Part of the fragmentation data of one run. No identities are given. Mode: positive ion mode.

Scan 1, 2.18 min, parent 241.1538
[83.0852,37],[88.0443,36],[89.0591,999],[90.0619,445],[91.0602,99],[107.0687,36],[120.0806,29],[122.0941,30],[133.0484,42],[133.0855,293],[134.0906,465],[135.0856,32],[151.0975,105],[153.1064,74],[175.0747,37],[177.1104,107],[178.1169,367],[179.1184,29],[181.9565,46],[194.0095,54],[195.0413,36],[195.1153,37],[196.1221,70],[198.9573,38],[205.0965,52],[219.8807,23],[224.0559,33],[232.0020,32],[239.0922,40],[239.1502,151],[241.1536,183]

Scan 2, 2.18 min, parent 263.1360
[193.0729,24],[207.0553,24],[261.1314,999],[263.1361,401]

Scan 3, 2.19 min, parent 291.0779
[84.0447,108],[115.0038,81],[136.0807,84],[139.0510,99],[143.1194,69],[156.1082,90],[159.0340,81],[177.0508,87],[189.0389,54],[195.0512,72],[197.0580,87],[205.0167,123],[221.0676,84],[222.0652,90],[227.9135,72],[228.9075,51],[230.1183,81],[231.0748,96],[231.2065,93],[232.0887,99],[233.0646,54],[240.0554,69],[245.1114,99],[247.1122,57],[255.0961,90],[289.0377,66],[289.0901,999],[289.2021,51],[291.0785,475]

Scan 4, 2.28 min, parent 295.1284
[84.0444,275],[86.0926,107],[87.0403,90],[97.0452,90],[101.0698,74],[103.0525,77],[111.0784,104],[120.0801,919],[130.0867,94],[152.0369,117],[166.0850,999],[167.0918,329],[185.0902,74],[192.1015,194],[193.1054,74],[204.0471,70],[206.1193,77],[209.9592,70],[224.0276,117],[231.0789,70],[232.1034,144],[233.0911,70],[233.2263,90],[237.1612,74],[248.1271,114],[248.9229,107],[260.1032,77],[263.1125,90],[265.0284,87],[278.1006,255],[278.1442,104],[279.0405,74],[284.1476,97],[286.1062,67],[291.1460,77],[295.1320,600]

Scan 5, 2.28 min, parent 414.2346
[89.0481,106],[107.0795,100],[114.0550,74],[123.0825,66],[132.0634,100],[133.0851,58],[149.0866,77],[167.1106,79],[196.1012,87],[206.9298,95],[217.0408,74],[227.9747,55],[229.0833,90],[261.1852,87],[276.8739,55],[283.1230,74],[283.1800,77],[285.1363,63],[287.1494,74],[288.1741,87],[312.1178,66],[342.0596,77],[350.2182,53],[356.1327,92],[376.2199,58],[379.2055,82],[384.9682,82],[385.0616,53],[387.1436,58],[396.2610,53],[396.8404,50],[397.2242,58],[402.0783,87],[407.7074,90],[412.1759,53],[414.2357,999]

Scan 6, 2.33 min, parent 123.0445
[77.0394,52],[95.0473,681],[96.0450,64],[105.0734,87],[123.0420,999]

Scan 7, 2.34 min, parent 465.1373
[101.1038,44],[105.0669,48],[121.0774,55],[121.1018,63],[133.0828,44],[143.0316,51],[145.0488,53],[151.0961,38],[157.0337,55],[159.0897,38],[167.0033,44],[169.1356,39],[178.1142,41],[184.1099,41],[187.1030,36],[196.9006,46],[203.0960,48],[219.1324,44],[223.0851,48],[245.1973,41],[264.9113,38],[283.1784,46],[284.1547,44],[301.0313,55],[305.1568,62],[325.0402,44],[333.0864,53],[343.0214,38],[346.0282,58],[365.2437,44],[379.2172,55],[394.0456,39],[449.2116,41],[457.6622,44],[462.7312,48],[465.1375,999]

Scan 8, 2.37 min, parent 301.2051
[89.0588,175],[133.0855,262],[177.1119,165],[195.1227,35],[221.1381,21],[239.1491,38],[283.1751,999],[284.1786,186],[285.1808,24]

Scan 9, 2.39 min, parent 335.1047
[100.0715,24],[134.0179,22],[142.9276,30],[160.0382,22],[168.0871,26],[169.0562,40],[182.0477,21],[195.0330,31],[195.0559,31],[195.0929,21],[199.0259,28],[203.0549,47],[205.0111,27],[207.0489,24],[210.0682,28],[221.0694,68],[233.0884,23],[251.0813,94],[253.0609,21],[265.1100,34],[273.1194,23],[275.1098,117],[277.0541,24],[295.0995,26],[313.0805,21],[313.1260,21],[316.1187,23],[317.1231,31],[319.1161,23],[319.2860,24],[326.0801,33],[333.1148,999],[333.1690,21],[335.1052,734]

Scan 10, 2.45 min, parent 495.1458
[107.0710,39],[126.0995,40],[172.9281,41],[173.0494,37],[175.1484,30],[189.0427,34],[215.0672,34],[225.1145,39],[229.0492,47],[247.1264,40],[257.1165,40],[260.0852,39],[261.1284,52],[267.0428,43],[303.1120,40],[341.1201,36],[343.1076,34],[359.1918,57],[361.1271,47],[366.2219,49],[376.2066,49],[381.1515,63],[386.0760,49],[435.1770,33],[438.2754,31],[439.0705,33],[441.2863,33],[450.0647,40],[475.1487,40],[478.1401,41],[479.2242,62],[482.3358,64],[492.9826,34],[493.1682,33],[493.2328,137],[495.1481,999]

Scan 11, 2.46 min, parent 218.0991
[84.9592,90],[90.9490,126],[97.0629,169],[102.9603,76],[110.9725,76],[113.0336,173],[115.0776,176],[116.0782,70],[116.9922,100],[118.0745,80],[122.0215,123],[130.0586,103],[139.0802,103],[143.0389,109],[161.0650,199],[164.9992,86],[170.0700,999],[171.0297,139],[177.0437,136],[179.0629,126],[180.0672,86],[189.0412,285],[190.0414,66],[191.1845,100],[195.0475,80],[195.0656,70],[197.0286,129],[197.0657,66],[199.1356,106],[200.1241,100],[203.0696,93],[207.0591,159],[208.0571,86]

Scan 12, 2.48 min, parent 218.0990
[82.0748,165],[84.0809,141],[84.9574,92],[102.9712,276],[110.9781,141],[115.0750,301],[122.0368,145],[135.0027,175],[146.9951,189],[149.0403,126],[149.1475,141],[152.0619,218],[153.0248,160],[153.9668,155],[159.0341,112],[161.0389,126],[161.0626,718],[162.0892,87],[169.0555,160],[169.8934,170],[170.0670,543],[171.0319,281],[171.0793,116],[171.1012,126],[179.0252,107],[179.0556,97],[183.0775,126],[189.0438,213],[195.0579,112],[199.0331,87],[207.0536,999],[208.0507,102],[216.0639,126]

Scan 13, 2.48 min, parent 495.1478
[133.0613,78],[183.0794,101],[193.1032,67],[219.0706,81],[221.1172,87],[239.9542,87],[243.1183,104],[253.1162,72],[265.0505,125],[265.0944,70],[282.0692,72],[287.1053,90],[290.0441,116],[290.7056,139],[293.8617,70],[315.0598,81],[322.1189,98],[329.8436,67],[332.1238,93],[339.1313,81],[339.2381,133],[352.9511,81],[355.1919,81],[365.1557,87],[375.1953,211],[379.0248,84],[395.1791,67],[409.1408,98],[411.7899,78],[415.9761,81],[416.2406,110],[417.1016,116],[426.0391,67],[444.2333,78],[487.0201,72],[495.1504,999]

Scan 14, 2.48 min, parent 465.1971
[96.0530,46],[131.0733,39],[167.0659,57],[177.1124,135],[213.0636,48],[216.8603,59],[217.0221,39],[244.1014,41],[246.1299,48],[249.9835,124],[278.1351,68],[291.0764,92],[297.0779,42],[303.1320,59],[319.0749,66],[325.1249,70],[332.1373,41],[346.1846,42],[347.1270,50],[362.1942,48],[371.2369,105],[376.1770,48],[384.2484,83],[387.2114,41],[388.2498,109],[402.2021,151],[405.1939,63],[420.2271,46],[437.2795,42],[441.0906,48],[448.1934,44],[449.2138,54],[450.3104,55],[462.3659,61],[463.1817,42],[465.1943,999]

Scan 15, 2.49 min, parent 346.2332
[89.0588,379],[90.0624,21],[133.0852,420],[134.0886,37],[177.1119,165],[178.1155,23],[221.1382,35],[239.1492,27],[283.1759,34],[327.2010,999],[328.2043,303],[329.2077,60],[344.2276,71]

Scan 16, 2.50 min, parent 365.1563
[90.0532,23],[98.9440,29],[136.1185,19],[149.0229,21],[158.0655,26],[181.0777,15],[182.0729,27],[185.1827,16],[191.0929,16],[199.1740,16],[205.0154,30],[211.9615,18],[227.1423,19],[230.1310,18],[246.1131,16],[249.0094,19],[251.0191,26],[251.0842,18],[253.1808,26],[275.1000,17],[283.1017,17],[293.0957,21],[302.2055,19],[317.1384,24],[317.1667,19],[327.1115,22],[330.1298,25],[337.2099,30],[340.1090,19],[346.1480,25],[347.3135,24],[362.1940,25],[363.0950,17],[363.1299,40],[363.1625,249],[365.1552,999]

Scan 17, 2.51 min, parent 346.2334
[89.0588,270],[90.0622,21],[133.0854,322],[134.0890,31],[177.1117,146],[221.1385,40],[239.1482,31],[283.1749,34],[327.2013,999],[328.2042,249],[329.2069,51],[344.2275,67]

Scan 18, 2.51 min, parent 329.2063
[87.0432,36],[89.0586,849],[90.0622,57],[107.0699,24],[133.0855,999],[134.0890,94],[177.1113,393],[178.1153,44],[195.1223,25],[221.1384,91],[239.1486,73],[283.1757,81],[327.2010,906],[329.2066,47]

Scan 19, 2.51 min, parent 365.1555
[305.1560,114],[306.1623,27],[363.1620,999],[365.1572,466]

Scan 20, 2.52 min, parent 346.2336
[89.0588,266],[133.0853,326],[134.0889,28],[177.1116,164],[178.1149,22],[221.1375,42],[239.1483,34],[283.1752,32],[327.2010,999],[328.2044,259],[329.2068,45],[344.2267,71]

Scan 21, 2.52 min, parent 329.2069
[87.0436,23],[89.0589,979],[90.0616,64],[107.0688,21],[133.0854,976],[134.0890,86],[177.1114,383],[178.1149,60],[195.1223,20],[221.1360,54],[239.1476,55],[283.1730,62],[327.2007,999],[329.2086,30]

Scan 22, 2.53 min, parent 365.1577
[305.1564,101],[363.1620,999],[365.1598,108]

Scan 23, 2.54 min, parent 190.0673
[117.0576,32],[132.9727,35],[139.0507,24],[145.0159,26],[146.0429,43],[148.0562,105],[149.0541,32],[149.9363,34],[152.0630,31],[153.0896,28],[161.0644,121],[163.0284,82],[167.9839,54],[168.9609,24],[169.0499,45],[171.0244,37],[176.9856,51],[177.0416,26],[190.0669,999]

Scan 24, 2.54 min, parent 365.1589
[305.1571,91],[306.1597,28],[363.1624,999],[365.1611,109]

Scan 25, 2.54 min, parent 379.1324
[89.0456,36],[118.0038,37],[133.0488,29],[142.0917,43],[152.1078,28],[163.0309,74],[163.0855,50],[177.0416,39],[197.0676,30],[208.1618,38],[220.9791,44],[225.0704,38],[225.0909,37],[227.2072,31],[233.0695,37],[247.0839,39],[254.1676,38],[261.1338,57],[264.0135,31],[265.0977,43],[267.0844,32],[271.1199,37],[277.0931,131],[286.2234,38],[307.1107,44],[307.2024,42],[319.0731,34],[319.1353,212],[321.1409,60],[337.1853,28],[357.0473,37],[359.2292,39],[360.1329,31],[361.0961,31],[377.1422,999],[379.1334,850]

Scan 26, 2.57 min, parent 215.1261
[100.9901,63],[126.1246,52],[139.0706,76],[168.0766,57],[169.0984,68],[171.0996,91],[178.1196,78],[193.0403,73],[198.1222,107],[215.1247,999]

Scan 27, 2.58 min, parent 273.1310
[105.0348,37],[120.0820,28],[123.1145,41],[135.0847,41],[156.0819,52],[160.1165,32],[177.0849,28],[178.9999,45],[180.0798,33],[189.0138,32],[194.8663,36],[196.0979,31],[205.0829,56],[208.1233,39],[209.9501,23],[213.1062,32],[220.9978,37],[223.0281,27],[228.1552,39],[233.0222,44],[233.0589,31],[243.8865,67],[250.9476,32],[254.1546,55],[256.1878,36],[271.1922,28],[273.1289,999]

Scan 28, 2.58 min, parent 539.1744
[96.0818,43],[113.0587,48],[123.1211,66],[137.0429,44],[142.0574,62],[191.0847,46],[198.0919,54],[217.0401,43],[217.1063,44],[218.0885,52],[225.0441,39],[225.0718,41],[227.1331,49],[260.2484,51],[281.0904,43],[337.1459,39],[352.0594,57],[361.0498,46],[383.0667,41],[390.0715,39],[402.9734,66],[413.1383,49],[415.2640,52],[419.2305,144],[420.2323,61],[437.2276,41],[439.2460,56],[451.4946,54],[457.0661,43],[459.1588,41],[471.6685,72],[509.9994,156],[521.0524,39],[523.2303,82],[537.2411,90],[539.1732,999]

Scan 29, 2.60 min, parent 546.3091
[87.0432,57],[114.0528,94],[115.0553,60],[125.0609,54],[131.0853,47],[132.0662,47],[155.1064,50],[159.1038,49],[164.1487,44],[178.9700,52],[227.0930,45],[333.1285,54],[337.0552,49],[346.1556,62],[351.0096,50],[369.0438,62],[381.1649,47],[389.0997,45],[405.0796,55],[413.2351,67],[428.2541,54],[429.2006,59],[432.0873,52],[462.1913,79],[468.1186,47],[481.2597,57],[487.0693,45],[491.2635,65],[494.2620,50],[499.7811,59],[519.2517,62],[528.2816,99],[528.3135,57],[530.3141,47],[544.1922,50],[546.3097,999]

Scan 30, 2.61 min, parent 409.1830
[133.1010,17],[173.0897,26],[189.0463,12],[200.9686,12],[218.1323,11],[223.0271,12],[229.0696,12],[233.0652,17],[241.0813,17],[241.1541,18],[247.0541,15],[249.0830,14],[252.0836,13],[254.0419,17],[260.0103,14],[278.1154,10],[279.1470,12],[287.2014,10],[298.0601,11],[306.0810,15],[307.1260,25],[319.0685,15],[330.2046,12],[341.1114,11],[343.1480,28],[353.6740,15],[361.1542,36],[365.1623,21],[374.2848,13],[388.1884,19],[394.2637,17],[403.0428,15],[406.2169,12],[407.0896,10],[407.1862,141],[409.1833,999]

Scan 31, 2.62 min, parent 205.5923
[108.0878,47],[126.0374,67],[133.0976,72],[137.0117,61],[138.0442,50],[139.0516,142],[142.0755,52],[145.0143,135],[147.0453,54],[147.0821,49],[148.0570,376],[161.0145,45],[161.0653,999],[162.0701,41],[163.0292,259],[166.0399,50],[167.8546,103],[172.0776,59],[177.0446,52],[181.0416,94],[182.0660,43],[183.0784,673],[188.0356,43],[188.0701,49],[189.0389,151],[195.0562,45],[199.0515,50]

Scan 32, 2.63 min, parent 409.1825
[268.8289,16],[349.1841,39],[350.1903,16],[365.1472,16],[407.1873,743],[409.1846,999]

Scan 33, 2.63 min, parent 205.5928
[90.0588,24],[101.0639,24],[113.0382,29],[123.1180,31],[126.0435,104],[127.0434,27],[135.0472,26],[137.0159,34],[139.0518,274],[143.0028,42],[145.0180,65],[146.8697,31],[148.0580,71],[152.0627,63],[158.1899,24],[159.1066,26],[161.0641,388],[162.0673,60],[163.0243,142],[171.0331,27],[172.0519,37],[174.0721,48],[181.0364,71],[181.0695,25],[182.0795,35],[183.0786,999],[184.0629,31],[185.0745,32],[189.0421,77],[190.0884,29],[202.7610,28]

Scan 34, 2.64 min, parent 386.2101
[87.0433,20],[89.0590,333],[103.0383,42],[133.0855,365],[177.1115,181],[221.1386,45],[265.1654,28],[283.1757,29],[327.2006,32],[371.2274,999],[372.2305,74]

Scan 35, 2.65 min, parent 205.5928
[97.0859,61],[107.0553,32],[116.1144,44],[117.0369,69],[119.0004,50],[122.1055,44],[139.0524,440],[140.1388,45],[142.9612,45],[143.0849,40],[145.0167,56],[145.0654,44],[148.0563,161],[161.0653,566],[162.0087,40],[162.0740,76],[163.0258,362],[173.0779,27],[183.0786,999],[185.0319,35],[188.8401,42],[189.0431,27],[190.0862,68],[204.0334,50]

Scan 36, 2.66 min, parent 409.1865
[349.1833,106],[407.1883,999],[409.1866,105]

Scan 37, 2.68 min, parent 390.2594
[89.0590,317],[90.0626,30],[133.0856,375],[134.0888,42],[177.1119,217],[178.1146,21],[221.1388,47],[283.1745,39],[327.2016,75],[371.2275,999],[372.2315,285],[373.2310,44],[388.2537,159]

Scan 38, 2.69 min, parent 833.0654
[293.0141,999],[294.0161,140],[295.0117,76],[311.0257,58],[563.0374,189],[564.0422,35],[565.0278,21]

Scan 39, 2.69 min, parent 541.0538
[108.0451,33],[116.0289,35],[156.0117,580],[157.0148,78],[255.1793,20],[271.0320,999],[272.0320,129],[273.0291,55],[498.4962,25]

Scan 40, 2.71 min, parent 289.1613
[146.0942,46],[156.0110,63],[161.0977,86],[163.0302,84],[166.8691,74],[167.0714,58],[170.0974,48],[185.1017,112],[216.1015,51],[219.0190,68],[226.1046,74],[230.0670,61],[253.2150,61],[272.1837,56],[276.0773,94],[289.1634,999]

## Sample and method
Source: Homo sapiens
Mass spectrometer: maXis
Study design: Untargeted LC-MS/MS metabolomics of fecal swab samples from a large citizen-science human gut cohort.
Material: feces
Extract: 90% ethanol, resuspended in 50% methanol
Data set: AmericanGut3K dataset
MassIVE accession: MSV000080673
